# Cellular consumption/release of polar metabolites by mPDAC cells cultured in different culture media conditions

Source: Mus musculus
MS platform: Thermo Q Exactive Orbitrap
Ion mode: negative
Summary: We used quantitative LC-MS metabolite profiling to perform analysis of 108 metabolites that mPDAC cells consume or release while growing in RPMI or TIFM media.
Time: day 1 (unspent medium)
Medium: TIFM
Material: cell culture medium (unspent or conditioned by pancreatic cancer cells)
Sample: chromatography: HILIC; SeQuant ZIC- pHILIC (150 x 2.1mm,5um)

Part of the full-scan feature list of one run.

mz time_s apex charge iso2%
244.966 704 3.7e4 - -
368.915 704 2.9e4 - -
372.861 704 2.6e4 - -
488.934 704 2.5e4 - -
462.938 704 2.4e4 - -
434.879 704 2.1e4 - -
154.089 704 2.0e4 - -
235.994 705 1.3e5 - -
349.915 705 9.5e4 - -
313.893 705 4.6e4 - -
156.937 705 2.8e4 - -
402.980 705 2.4e4 - -
152.988 706 2.1e5 - -
408.882 706 1.5e5 1 -
331.904 706 1.0e5 - -
384.960 706 9.8e4 - -
254.923 706 9.5e4 - -
175.948 706 7.9e4 - -
241.003 706 6.7e4 - -
390.872 706 6.6e4 1 -
410.957 706 3.5e4 - -
195.074 706 3.2e4 - -
196.931 706 2.0e4 - -
182.998 706 2.0e4 - -
504.871 708 7.1e4 1 -
318.981 708 6.1e4 - -
332.979 708 4.8e4 - -
356.901 708 4.7e4 - -
327.073 708 3.1e4 - -
272.934 708 2.4e4 - -
108.030 708 2.1e4 - -
94.971 708 2.0e4 - -
402.899 708 1.9e4 - -
76.971 709 1.4e5 - -
342.932 709 7.6e4 - -
332.902 709 6.1e4 - -
391.950 709 3.7e4 - -
152.048 709 3.0e4 - -
294.883 709 2.8e4 - -
176.953 709 2.4e4 - -
865.176 709 2.3e4 - -
131.047 709 2.1e4 - -
163.026 709 2.1e4 - -
141.021 709 2.0e4 - -
253.926 710 1.6e5 1 -
271.937 710 3.2e4 - -
199.474 710 2.2e4 - -
423.933 710 2.0e4 - -
238.987 710 2.0e4 - -
362.054 711 1.0e5 - -
329.142 711 7.1e4 - -
133.035 711 3.5e4 - -
159.558 711 2.0e4 - -
76.971 712 1.6e5 - -
265.975 712 7.6e4 - -
662.399 712 2.2e4 - -
123.990 712 2.1e4 - -
447.066 714 8.0e4 - -
567.027 714 2.0e4 - -
159.442 714 1.9e4 - -
393.047 715 4.9e4 - -
545.043 715 3.8e4 - -
74.025 715 3.0e4 - -
168.522 715 2.1e4 - -
523.062 716 1.1e5 1 -
180.054 716 6.0e4 - -
361.032 716 4.5e4 - -
370.982 716 3.6e4 - -
199.002 716 3.6e4 - -
343.953 716 3.0e4 - -
306.079 716 2.4e4 - -
361.964 716 2.4e4 - -
116.026 716 2.1e4 - -
301.180 716 2.0e4 - -
357.003 717 2.2e5 - -
282.965 717 1.1e5 - -
156.983 717 1.0e5 - -
287.965 717 8.2e4 - -
416.969 717 7.8e4 - -
435.070 717 5.4e4 - -
378.985 717 4.8e4 - -
324.921 717 3.8e4 - -
273.015 717 2.9e4 - -
160.964 717 2.9e4 - -
304.064 717 2.8e4 - -
300.981 717 2.5e4 - -
400.966 717 2.2e4 - -
154.976 717 2.0e4 - -
215.058 717 2.0e4 - -
496.898 717 1.9e4 - -
362.999 717 1.9e4 - -
414.981 718 1.9e5 - -
445.019 718 1.5e5 - -
444.918 718 1.2e5 1 -
212.039 718 8.8e4 - -
519.056 718 8.3e4 - -
685.119 718 5.3e4 - -
265.045 718 3.6e4 - -
637.998 718 3.4e4 - -
443.921 718 2.9e4 - -
